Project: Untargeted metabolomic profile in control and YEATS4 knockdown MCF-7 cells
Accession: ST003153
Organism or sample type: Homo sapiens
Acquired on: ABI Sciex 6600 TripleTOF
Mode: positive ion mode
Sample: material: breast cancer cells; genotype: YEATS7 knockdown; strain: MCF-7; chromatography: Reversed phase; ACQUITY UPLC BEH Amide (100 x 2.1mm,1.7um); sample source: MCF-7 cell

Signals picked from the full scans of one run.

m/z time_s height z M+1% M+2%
241.138 392 1.9e3 - - -
558.114 392 1.6e3 - - -
276.129 393 9.3e3 1 12 -
399.203 393 8.7e3 1 22 -
316.162 393 7.1e3 - - -
622.305 393 4.9e3 1 28 -
536.133 393 4.6e3 - - -
249.117 393 4.3e3 - - -
298.111 393 2.8e3 - - -
260.062 393 2.7e3 - - -
106.053 393 1.6e3 - - -
634.356 394 3.3e3 1 33 -
236.650 394 3.0e3 - - -
328.162 394 1.5e3 - - -
246.165 395 1.3e4 - - -
345.097 395 6.9e3 - - -
417.223 395 4.5e3 - - -
359.170 395 3.5e3 1 20 -
355.106 395 2.9e3 - - -
342.179 395 2.5e3 - - -
459.254 395 2.3e3 - - -
444.262 395 2.2e3 - - -
412.715 395 1.9e3 2 60 -
548.297 395 1.8e3 2 62 -
473.777 395 1.7e3 - - -
347.098 395 1.2e4 - - -
373.223 395 5.0e3 1 20 -
204.093 395 3.7e3 - - -
373.093 395 3.2e3 - - -
363.164 395 3.1e3 - - -
222.061 395 1.4e3 - - -
1095.593 395 1.4e3 1 64 -
332.088 396 8.5e3 - - -
419.205 396 6.1e3 - - -
488.257 396 2.2e3 1 44 -
733.323 396 2.1e3 1 37 -
409.151 396 1.5e3 - - -
606.191 397 1.4e3 - - -
673.387 397 1.3e3 1 39 -
455.245 397 1.3e3 2 48 -
960.457 398 1.3e4 1 39 13
276.177 398 1.1e4 1 15 -
560.099 398 6.2e3 1 14 -
249.105 398 3.5e3 - - -
982.438 398 3.2e3 1 44 -
286.151 398 3.0e3 1 16 -
669.345 398 1.6e3 - - -
909.480 398 1.6e3 1 46 -
507.288 398 1.4e3 - - -
262.161 399 1.2e4 1 11 -
602.256 399 6.0e3 - - -
302.146 399 5.5e3 1 20 -
274.113 399 5.4e3 - - -
808.430 399 4.2e3 1 39 19
210.094 399 3.8e3 - - -
275.145 399 3.2e3 - - -
317.206 399 2.4e3 - - -
486.248 399 2.3e3 - - -
529.329 399 1.5e3 - - -
867.154 399 1.3e3 3 100 -
361.186 399 8.7e3 - - -
205.092 399 8.2e3 - - -
530.801 399 5.2e3 2 61 -
248.169 399 2.3e3 - - -
1060.601 399 1.6e3 1 56 -
470.280 399 1.5e3 - - -
1003.567 399 1.3e3 - - -
385.187 400 1.2e4 1 20 -
666.159 400 4.3e3 1 27 9
244.174 400 3.9e3 - - -
300.167 400 2.2e3 - - -
1009.425 400 2.0e3 - - -
187.078 400 1.4e3 - - -
514.281 400 1.3e3 - - -
375.129 401 4.7e3 - - -
250.996 401 4.3e3 - - -
328.124 401 2.7e3 - - -
487.307 401 2.2e3 - - -
361.071 401 1.7e3 - - -
474.275 402 6.8e3 1 26 -
458.290 402 5.4e3 1 24 -
1053.481 402 3.2e3 1 51 -
447.237 402 2.0e3 - - -
693.336 402 1.5e3 - - -
132.069 403 5.3e3 - - -
396.156 403 4.9e3 - - -
671.351 403 3.5e3 1 38 -
387.168 403 3.3e3 - - -
246.117 403 3.3e3 - - -
307.091 403 3.3e3 - - -
304.072 403 3.2e3 - - -
374.229 403 2.6e3 1 24 -
495.120 403 2.4e3 - - -
362.095 403 2.1e3 - - -
578.327 403 2.0e3 - - -
740.387 403 2.0e3 - - -
323.114 403 1.8e3 - - -
344.079 403 1.2e4 - - -
345.118 403 1.2e4 - - -
391.197 403 5.2e3 1 21 -
